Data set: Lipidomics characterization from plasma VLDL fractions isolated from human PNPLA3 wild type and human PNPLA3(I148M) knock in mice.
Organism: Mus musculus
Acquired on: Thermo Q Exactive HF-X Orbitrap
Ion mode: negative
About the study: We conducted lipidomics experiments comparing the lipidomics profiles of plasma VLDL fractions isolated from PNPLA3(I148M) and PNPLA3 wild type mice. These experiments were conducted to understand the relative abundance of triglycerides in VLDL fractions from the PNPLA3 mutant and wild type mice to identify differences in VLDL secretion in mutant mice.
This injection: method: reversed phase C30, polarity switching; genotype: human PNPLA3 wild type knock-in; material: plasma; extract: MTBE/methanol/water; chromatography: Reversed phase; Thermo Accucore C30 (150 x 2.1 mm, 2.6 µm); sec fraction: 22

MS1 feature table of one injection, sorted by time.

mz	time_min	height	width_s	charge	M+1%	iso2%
827.5195	12.56	7.5e4	10	-	-	-
840.9465	12.56	6.9e4	20	-	-	-
304.9145	12.58	7.9e4	18	-	-	-
1030.5265	12.58	6.2e4	7	-	-	-
788.5261	12.59	1.3e5	6	-	-	-
793.6306	12.59	1.2e5	35	-	-	-
962.5370	12.59	1.2e5	10	-	-	-
315.1036	12.59	8.1e4	9	-	-	-
623.8659	12.59	7.5e4	5	-	-	-
206.6459	12.59	6.9e4	7	-	-	-
600.9202	12.59	6.1e4	9	-	-	-
206.6407	12.61	7.2e4	9	-	-	-
245.9891	12.62	9.5e4	86	-	-	-
249.9638	12.64	1.4e5	7	-	-	-
247.7948	12.64	9.5e4	26	-	-	-
342.0537	12.64	8.9e4	30	-	-	-
294.9540	12.64	8.2e4	30	-	-	-
200.9191	12.64	6.5e4	32	-	-	-
744.5657	12.64	5.8e4	6	-	-	-
249.1178	12.65	9.2e4	24	-	-	-
403.0933	12.65	7.3e4	27	-	-	-
212.9649	12.65	7.3e4	16	-	-	-
311.0481	12.65	5.3e4	6	-	-	-
756.9457	12.68	1.0e5	31	-	-	-
232.9320	12.68	1.0e5	4	-	-	-
397.3690	12.68	7.0e4	19	-	-	-
688.7887	12.68	6.6e4	11	-	-	-
314.9094	12.68	6.3e4	15	-	-	-
249.9639	12.71	1.5e5	8	-	-	-
248.9279	12.71	7.7e4	7	-	-	-
362.9418	12.71	5.9e4	18	-	-	-
358.8994	12.73	2.0e5	54	-	-	-
312.9114	12.73	1.6e5	64	-	-	-
285.9093	12.73	7.7e4	14	-	-	-
649.5540	12.74	1.5e5	22	-	-	-
278.1111	12.74	9.0e4	11	-	-	-
224.9634	12.76	1.3e5	16	-	-	-
701.5857	12.76	7.1e4	28	-	-	-
344.0911	12.77	1.1e5	17	-	-	-
742.5418	12.77	1.1e5	14	-	-	-
386.1301	12.77	9.1e4	16	-	-	-
638.8127	12.77	9.0e4	34	-	-	-
466.9450	12.77	7.7e4	21	-	-	-
504.8775	12.77	7.6e4	8	-	-	-
598.9226	12.77	5.7e4	8	-	-	-
538.9267	12.79	1.9e5	14	-	-	-
792.5334	12.79	1.1e5	12	-	-	-
236.9300	12.79	9.2e4	14	-	-	-
492.8564	12.79	8.0e4	23	-	-	-
690.9561	12.79	7.2e4	8	-	-	-
607.8527	12.79	7.0e4	8	-	-	-
460.8924	12.79	6.8e4	4	-	-	-
534.8673	12.79	6.8e4	4	-	-	-
399.1504	12.79	6.6e4	9	-	-	-
600.9191	12.79	6.3e4	8	-	-	-
231.0484	12.79	5.8e4	37	-	-	-
495.4796	12.79	5.5e4	10	-	-	-
200.6403	12.80	1.3e5	12	-	-	-
427.1562	12.80	1.1e5	7	-	-	-
634.8811	12.80	7.9e4	25	-	-	-
209.1543	12.80	7.5e4	10	-	-	-
932.5203	12.80	7.0e4	7	-	-	-
587.9064	12.80	5.9e4	8	-	-	-
794.9520	12.80	5.4e4	7	-	-	-
514.9218	12.81	9.0e4	18	-	-	-
358.0861	12.81	7.5e4	15	-	-	-
556.8721	12.81	6.8e4	19	-	-	-
1000.5079	12.81	6.1e4	6	-	-	-
216.1178	12.81	5.6e4	10	-	-	-
938.5374	12.83	1.9e5	10	1	59	-
1006.5231	12.83	9.9e4	7	-	-	-
200.6459	12.83	9.6e4	13	-	-	-
522.9105	12.83	8.9e4	12	-	-	-
200.8914	12.83	8.0e4	10	-	-	-
427.9717	12.83	6.9e4	8	-	-	-
506.8733	12.83	6.8e4	13	-	-	-
301.5242	12.83	6.1e4	6	-	-	-
325.1846	12.86	8.4e4	33	-	-	-
584.8414	12.86	8.2e4	11	-	-	-
357.0777	12.86	8.2e4	8	-	-	-
472.9106	12.86	7.9e4	4	-	-	-
490.8592	12.86	6.4e4	9	-	-	-
612.5946	12.87	9.2e4	5	-	-	-
658.8204	12.87	7.8e4	7	-	-	-
588.8366	12.87	7.6e4	11	-	-	-
542.8543	12.87	7.5e4	21	-	-	-
301.1153	12.87	7.3e4	17	-	-	-
385.1347	12.87	7.0e4	10	-	-	-
632.8836	12.87	6.7e4	12	-	-	-
253.0893	12.87	6.1e4	13	-	-	-
573.8917	12.87	5.9e4	16	-	-	-
229.1083	12.87	5.5e4	37	-	-	-
249.9638	12.89	1.5e5	11	-	-	-
485.1625	12.89	7.6e4	14	-	-	-
481.4636	12.89	6.3e4	17	-	-	-
896.5658	12.89	5.5e4	6	-	-	-
494.8528	12.90	7.8e4	9	-	-	-
331.1131	12.90	7.1e4	30	-	-	-
471.9436	12.90	6.7e4	16	-	-	-
341.1081	12.90	6.3e4	8	-	-	-
